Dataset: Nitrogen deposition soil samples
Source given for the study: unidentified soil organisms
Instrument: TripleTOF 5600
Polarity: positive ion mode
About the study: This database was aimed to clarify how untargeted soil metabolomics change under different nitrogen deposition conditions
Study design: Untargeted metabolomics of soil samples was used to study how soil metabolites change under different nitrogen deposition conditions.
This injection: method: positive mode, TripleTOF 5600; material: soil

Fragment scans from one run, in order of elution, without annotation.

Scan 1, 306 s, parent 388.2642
73.049 [20] | 89.055 [3] | 119.081 [3] | 133.089 [10] | 149.097 [11] | 177.093 [11] | 250.977 [18] | 266.991 [14] | 267.006 [23] | 285.011 [15] | 334.213 [16] | 339.040 [11] | 355.069 [100]

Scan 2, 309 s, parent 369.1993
43.021 [6] | 60.088 [13] | 195.071 [24] | 211.067 [50] | 251.097 [48] | 305.127 [76] | 333.172 [99] | 334.203 [8] | 351.177 [33] | 369.194 [100]

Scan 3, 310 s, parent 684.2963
73.049 [3] | 177.052 [39] | 207.045 [11] | 221.087 [24] | 267.000 [36] | 341.019 [57] | 352.021 [7] | 353.127 [31] | 353.136 [21] | 353.229 [28] | 355.058 [14] | 355.080 [28] | 355.117 [100] | 429.083 [76] | 429.099 [80] | 455.199 [23] | 455.212 [43]

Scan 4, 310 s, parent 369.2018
105.067 [15] | 115.056 [4] | 211.067 [84] | 251.095 [100] | 305.135 [29] | 333.172 [34] | 351.212 [14] | 369.207 [96]

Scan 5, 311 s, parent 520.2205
132.055 [13] | 161.059 [33] | 189.059 [5] | 192.079 [28] | 193.087 [33] | 207.062 [16] | 209.046 [5] | 209.081 [5] | 221.084 [6] | 282.052 [25] | 294.158 [32] | 323.128 [100] | 369.099 [11] | 425.206 [31] | 467.301 [32]

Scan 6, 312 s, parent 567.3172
86.098 [6] | 437.280 [3] | 523.778 [3] | 558.298 [7] | 558.324 [16] | 558.815 [16] | 567.316 [100]

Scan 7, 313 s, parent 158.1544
41.041 [41] | 41.048 [7] | 46.030 [52] | 57.070 [44] | 91.053 [11] | 102.090 [78] | 142.064 [3] | 158.152 [100]

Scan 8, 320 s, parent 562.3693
46.069 [2] | 72.082 [7] | 86.098 [10] | 111.044 [5] | 112.075 [3] | 113.075 [2] | 129.063 [5] | 155.070 [10] | 173.083 [26] | 175.072 [4] | 183.093 [4] | 183.120 [4] | 185.164 [3] | 202.161 [3] | 213.164 [4] | 217.106 [2] | 227.123 [3] | 249.074 [4] | 258.144 [3] | 297.196 [2] | 327.170 [4] | 334.244 [8] | 345.149 [17] | 373.190 [7] | 440.294 [6] | 456.299 [6] | 545.263 [100] | 545.308 [7]

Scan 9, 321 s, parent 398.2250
81.071 [3] | 166.054 [3] | 168.068 [2] | 182.080 [5] | 220.100 [2] | 220.117 [2] | 236.097 [3] | 248.130 [3] | 255.169 [3] | 304.189 [2] | 316.191 [11] | 332.195 [13] | 334.206 [100] | 334.236 [2] | 350.188 [3] | 350.203 [4] | 352.219 [18] | 363.199 [5]

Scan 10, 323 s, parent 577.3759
72.082 [4] | 95.053 [7] | 136.074 [8] | 199.131 [5] | 199.143 [7] | 228.176 [10] | 235.147 [23] | 253.190 [13] | 362.204 [34] | 401.095 [15] | 461.269 [36] | 517.240 [4] | 531.176 [16] | 532.347 [12] | 560.343 [100] | 577.373 [16]

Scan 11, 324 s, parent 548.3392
72.079 [5] | 86.099 [35] | 119.081 [7] | 185.138 [21] | 185.163 [22] | 201.115 [3] | 201.135 [3] | 236.166 [9] | 284.159 [7] | 339.208 [15] | 355.212 [15] | 370.193 [4] | 398.241 [100] | 407.258 [17] | 471.158 [4] | 477.276 [4] | 504.296 [14] | 540.340 [10] | 548.342 [41]

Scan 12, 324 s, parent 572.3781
72.083 [45] | 86.098 [45] | 87.097 [8] | 98.061 [4] | 113.073 [19] | 115.088 [19] | 144.064 [5] | 157.130 [8] | 158.103 [11] | 185.132 [24] | 185.167 [12] | 197.127 [19] | 217.124 [26] | 218.129 [13] | 245.107 [28] | 284.186 [8] | 309.209 [16] | 326.160 [32] | 376.274 [35] | 415.212 [18] | 490.300 [50] | 501.278 [10] | 505.820 [10] | 511.313 [41] | 538.324 [31] | 546.835 [10] | 555.347 [100] | 555.835 [21]

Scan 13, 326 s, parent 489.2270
77.040 [2] | 79.056 [3] | 80.050 [3] | 103.057 [3] | 105.070 [100] | 111.045 [3] | 119.050 [13] | 121.066 [4] | 185.096 [2] | 249.112 [14] | 293.105 [2] | 369.170 [3] | 489.225 [6]

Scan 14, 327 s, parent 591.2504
77.039 [3] | 105.071 [54] | 111.047 [17] | 115.030 [2] | 121.032 [7] | 121.063 [24] | 136.038 [12] | 139.022 [7] | 158.051 [100] | 167.050 [5] | 169.037 [18] | 187.042 [5] | 193.037 [21] | 218.078 [81] | 229.070 [3] | 241.054 [12] | 241.073 [14] | 278.107 [92] | 338.131 [92] | 363.126 [4] | 398.166 [36] | 398.194 [8] | 409.152 [12]

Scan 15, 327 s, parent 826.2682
199.981 [5] | 215.971 [7] | 246.999 [5] | 260.012 [15] | 297.085 [4] | 319.026 [4] | 320.033 [4] | 322.047 [13] | 338.034 [18] | 380.043 [19] | 380.069 [5] | 387.173 [5] | 387.183 [8] | 406.089 [10] | 440.088 [24] | 440.161 [5] | 440.229 [7] | 442.114 [15] | 482.091 [7] | 526.142 [8] | 560.167 [22] | 586.132 [10] | 628.189 [6] | 676.184 [6] | 706.193 [4] | 706.213 [13] | 706.245 [4] | 826.272 [100]

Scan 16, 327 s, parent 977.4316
105.073 [20] | 158.048 [3] | 218.081 [5] | 249.117 [11] | 278.104 [6] | 338.138 [44] | 398.168 [62] | 398.657 [5] | 489.224 [100] | 591.248 [72] | 591.755 [12] | 693.257 [25] | 693.307 [19] | 875.352 [21]

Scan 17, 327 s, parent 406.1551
69.035 [10] | 85.029 [4] | 93.071 [11] | 94.074 [6] | 98.976 [11] | 104.055 [4] | 105.070 [100] | 106.073 [27] | 107.077 [6] | 110.975 [10] | 121.064 [30] | 122.068 [15] | 124.991 [16] | 129.018 [4] | 129.055 [5] | 140.983 [6] | 144.025 [10] | 153.035 [5] | 155.000 [4] | 166.037 [13] | 185.012 [20] | 226.064 [12] | 257.028 [6] | 273.040 [4] | 286.093 [13] | 305.069 [5] | 346.124 [4] | 389.179 [6]

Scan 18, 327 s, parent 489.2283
69.034 [3] | 83.051 [3] | 85.029 [2] | 105.071 [100] | 111.044 [3] | 119.049 [12] | 121.065 [4] | 249.112 [12] | 369.171 [4] | 489.226 [8]

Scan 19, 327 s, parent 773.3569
105.071 [100] | 119.048 [10] | 121.068 [18] | 129.056 [10] | 249.112 [45] | 267.127 [37] | 281.108 [19] | 293.105 [8] | 369.161 [16] | 369.177 [20] | 383.151 [9] | 387.157 [9] | 387.186 [86] | 398.233 [36] | 409.176 [6] | 489.227 [88] | 489.249 [17]

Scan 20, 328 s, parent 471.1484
84.913 [2] | 94.980 [10] | 98.974 [31] | 105.069 [5] | 110.976 [3] | 124.990 [58] | 143.007 [4] | 152.985 [6] | 161.030 [5] | 177.021 [3] | 185.010 [25] | 201.015 [5] | 203.038 [6] | 207.065 [3] | 215.037 [11] | 219.033 [11] | 221.044 [2] | 231.015 [3] | 233.053 [3] | 245.045 [30] | 263.057 [17] | 275.049 [3] | 305.066 [7] | 351.071 [11] | 425.124 [100] | 443.141 [5]

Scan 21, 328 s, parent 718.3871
105.070 [18] | 121.072 [8] | 124.988 [4] | 267.133 [3] | 294.249 [8] | 296.257 [6] | 332.218 [100] | 332.278 [9] | 387.164 [5] | 387.180 [16] | 388.170 [4] | 388.187 [15] | 389.188 [4] | 406.204 [11]

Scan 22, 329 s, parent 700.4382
105.070 [11] | 121.064 [5] | 147.061 [3] | 170.119 [2] | 179.145 [2] | 196.169 [6] | 233.224 [2] | 243.210 [4] | 261.227 [6] | 267.126 [3] | 278.249 [22] | 279.231 [33] | 294.247 [4] | 296.258 [100] | 314.273 [5] | 387.182 [11]

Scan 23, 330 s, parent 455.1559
69.046 [14] | 80.049 [15] | 83.001 [10] | 94.999 [5] | 101.008 [5] | 105.069 [31] | 109.013 [6] | 119.091 [8] | 129.004 [9] | 133.014 [4] | 139.021 [4] | 141.007 [6] | 167.029 [2] | 169.032 [2] | 171.016 [20] | 171.079 [5] | 185.038 [7] | 189.052 [7] | 191.055 [7] | 203.054 [15] | 213.072 [8] | 215.041 [81] | 259.085 [28] | 306.101 [12] | 335.096 [100] | 353.146 [3] | 376.259 [79] | 455.162 [72]

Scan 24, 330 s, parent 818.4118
105.070 [11] | 121.067 [3] | 387.174 [18] | 387.191 [11] | 432.239 [100]

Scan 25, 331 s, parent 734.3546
105.070 [40] | 121.062 [16] | 147.070 [11] | 155.068 [24] | 173.081 [31] | 177.061 [7] | 217.106 [7] | 227.123 [11] | 267.141 [8] | 331.127 [7] | 345.154 [24] | 348.191 [18] | 348.208 [7] | 350.234 [9] | 373.185 [21] | 387.180 [100] | 389.191 [2] | 404.198 [39] | 404.220 [5] | 409.157 [18] | 421.310 [10] | 699.354 [10] | 717.312 [66] | 717.344 [91] | 717.377 [15] | 717.423 [7]

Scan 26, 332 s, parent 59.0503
41.042 [5] | 42.014 [20] | 43.021 [100] | 44.029 [5] | 53.003 [6] | 59.050 [6]

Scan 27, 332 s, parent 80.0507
50.018 [4] | 51.025 [9] | 53.041 [34] | 78.035 [11] | 80.051 [100]

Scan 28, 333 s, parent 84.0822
41.029 [5] | 41.041 [18] | 41.047 [5] | 42.036 [100] | 43.056 [14] | 57.936 [2] | 68.052 [4]

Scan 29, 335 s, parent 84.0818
41.041 [16] | 41.048 [4] | 41.913 [7] | 42.036 [100] | 43.057 [12] | 53.004 [2] | 57.936 [5] | 67.992 [4] | 68.051 [4]

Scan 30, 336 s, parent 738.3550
69.034 [30] | 155.070 [100] | 173.080 [22] | 205.100 [8] | 241.105 [44] | 259.115 [31] | 273.135 [7] | 291.136 [8] | 291.148 [18] | 331.215 [5] | 345.153 [41] | 352.234 [11] | 359.144 [6] | 377.185 [29] | 413.192 [5] | 431.186 [26] | 445.212 [14] | 463.213 [29] | 517.225 [8] | 549.269 [28] | 603.259 [30] | 635.289 [36] | 635.331 [6] | 721.273 [10] | 721.312 [33] | 721.336 [5] | 721.364 [22] | 738.344 [75]

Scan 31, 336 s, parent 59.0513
41.042 [9] | 42.013 [15] | 43.020 [100] | 43.042 [4] | 44.030 [5] | 54.013 [6] | 59.050 [16]

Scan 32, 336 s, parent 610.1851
73.048 [7] | 147.068 [10] | 215.064 [19] | 221.077 [16] | 221.091 [13] | 266.991 [52] | 281.056 [11] | 355.073 [100] | 400.987 [13] | 415.049 [4] | 610.192 [18]

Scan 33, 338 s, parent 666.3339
69.035 [36] | 83.049 [4] | 101.059 [25] | 155.071 [100] | 169.082 [43] | 169.103 [16] | 173.077 [16] | 177.050 [49] | 241.108 [32] | 255.114 [39] | 259.110 [33] | 294.239 [14] | 305.157 [14] | 310.232 [22] | 345.157 [34] | 345.175 [8] | 354.272 [47] | 363.166 [24] | 377.179 [24] | 391.185 [24] | 445.214 [9] | 455.212 [26] | 477.197 [36] | 477.230 [27] | 545.261 [77] | 563.261 [39]

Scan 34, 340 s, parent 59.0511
41.044 [9] | 42.015 [18] | 43.020 [100] | 59.050 [6]

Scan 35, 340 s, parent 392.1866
80.050 [100] | 81.055 [4] | 87.047 [15] | 107.048 [23]

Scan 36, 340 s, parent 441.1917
105.072 [4] | 137.060 [85] | 161.054 [54] | 162.067 [11] | 165.074 [17] | 179.071 [23] | 183.047 [23] | 215.068 [91] | 218.070 [6] | 229.068 [19] | 261.083 [28] | 289.082 [15] | 291.073 [22] | 307.091 [71] | 307.119 [15] | 321.113 [100] | 324.091 [23] | 339.120 [32] | 357.124 [32] | 441.198 [99]

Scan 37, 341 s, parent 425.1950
91.052 [6] | 95.087 [3] | 203.089 [33] | 231.076 [15] | 232.087 [6] | 248.087 [20] | 249.083 [16] | 259.084 [3] | 263.105 [7] | 263.120 [14] | 276.077 [3] | 277.091 [11] | 291.102 [72] | 292.101 [12] | 293.086 [9] | 307.100 [9] | 323.128 [100] | 407.210 [10]

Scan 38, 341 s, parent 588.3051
84.083 [11] | 86.094 [2] | 97.069 [11] | 116.076 [2] | 208.139 [7] | 388.712 [9] | 588.303 [100]

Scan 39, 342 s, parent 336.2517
336.111 [4] | 336.137 [25] | 336.240 [32] | 336.257 [100]

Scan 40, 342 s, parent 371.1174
45.023 [4] | 73.048 [54] | 109.101 [9] | 111.039 [4] | 129.055 [15] | 133.008 [2] | 147.063 [8] | 250.969 [58] | 266.997 [100] | 281.055 [24] | 285.019 [26] | 295.230 [11] | 307.154 [11] | 311.125 [4] | 311.145 [4] | 355.077 [53]

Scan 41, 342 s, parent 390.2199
105.068 [3] | 107.049 [24] | 111.044 [10] | 133.068 [30] | 163.074 [37] | 173.080 [36] | 181.078 [21] | 269.001 [15] | 355.064 [17] | 373.095 [6] | 373.191 [100]

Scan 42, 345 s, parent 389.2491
91.052 [32] | 103.059 [34] | 105.071 [17] | 106.075 [52] | 121.105 [18] | 123.119 [56] | 143.089 [100] | 195.119 [47] | 201.160 [47] | 333.190 [61]

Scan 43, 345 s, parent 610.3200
73.049 [9] | 85.066 [10] | 131.046 [7] | 137.059 [11] | 161.062 [14] | 162.071 [7] | 163.074 [19] | 177.055 [21] | 193.084 [38] | 215.073 [8] | 221.075 [11] | 221.092 [8] | 233.079 [8] | 267.000 [34] | 274.270 [82] | 274.298 [21] | 275.277 [24] | 279.106 [9] | 281.051 [42] | 307.097 [29] | 317.144 [49] | 325.108 [33] | 339.122 [44] | 355.066 [100] | 356.075 [7] | 357.136 [36] | 441.194 [58] | 459.183 [12]

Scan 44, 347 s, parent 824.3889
69.035 [12] | 155.069 [42] | 173.079 [5] | 241.105 [18] | 259.119 [11] | 274.273 [4] | 291.146 [5] | 327.140 [11] | 345.152 [11] | 377.180 [5] | 431.184 [3] | 431.197 [10] | 445.195 [2] | 463.205 [3] | 463.225 [2] | 517.224 [8] | 517.242 [3] | 531.236 [2] | 549.241 [7] | 603.267 [5] | 617.264 [3] | 635.286 [3] | 635.302 [5] | 721.305 [4] | 721.331 [5] | 721.353 [3] | 807.366 [16] | 824.389 [100]

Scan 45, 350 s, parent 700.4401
85.070 [3] | 86.099 [1] | 165.097 [6] | 199.144 [5] | 213.160 [5] | 242.151 [3] | 261.165 [2] | 264.166 [5] | 266.148 [4] | 280.157 [1] | 290.154 [15] | 310.238 [7] | 311.212 [5] | 311.238 [1] | 312.227 [7] | 341.205 [4] | 344.208 [3] | 389.217 [10] | 406.248 [6] | 488.274 [5] | 559.366 [13] | 587.342 [7] | 601.346 [5] | 601.391 [19] | 654.433 [8] | 655.412 [10] | 672.449 [9] | 700.438 [100]

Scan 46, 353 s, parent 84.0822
41.041 [36] | 42.036 [100] | 43.057 [13] | 53.005 [5]

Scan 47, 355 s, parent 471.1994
59.053 [6] | 91.057 [5] | 107.051 [10] | 133.063 [9] | 161.060 [100] | 163.038 [16] | 334.236 [14] | 339.090 [39] | 395.142 [35] | 395.161 [10] | 453.196 [27] | 471.194 [25]

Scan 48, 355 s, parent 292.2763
44.057 [1] | 56.052 [3] | 57.073 [3] | 58.070 [2] | 71.087 [2] | 72.091 [2] | 74.061 [4] | 75.064 [2] | 86.061 [1] | 88.077 [20] | 89.081 [12] | 90.080 [5] | 95.089 [1] | 105.074 [2] | 118.086 [2] | 119.089 [3] | 120.093 [2] | 122.080 [2] | 123.083 [1] | 124.084 [2] | 129.072 [1] | 131.085 [2] | 212.226 [2] | 242.249 [14] | 243.256 [13] | 244.254 [68] | 274.271 [6] | 292.275 [100]

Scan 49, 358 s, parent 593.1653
73.049 [6] | 261.091 [7] | 290.279 [15] | 291.092 [7] | 353.128 [41] | 353.147 [24] | 354.140 [81] | 354.165 [8] | 355.074 [12] | 456.203 [9] | 477.159 [42] | 478.174 [28] | 505.140 [10] | 506.163 [68] | 593.161 [100]

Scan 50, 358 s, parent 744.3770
119.086 [33] | 135.080 [8] | 281.140 [8] | 290.270 [4] | 294.247 [3] | 295.119 [3] | 312.259 [2] | 415.210 [100] | 416.220 [5] | 432.237 [21]

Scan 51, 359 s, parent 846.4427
119.086 [24] | 135.081 [8] | 281.138 [10] | 295.118 [3] | 397.201 [3] | 415.211 [100] | 432.238 [25]
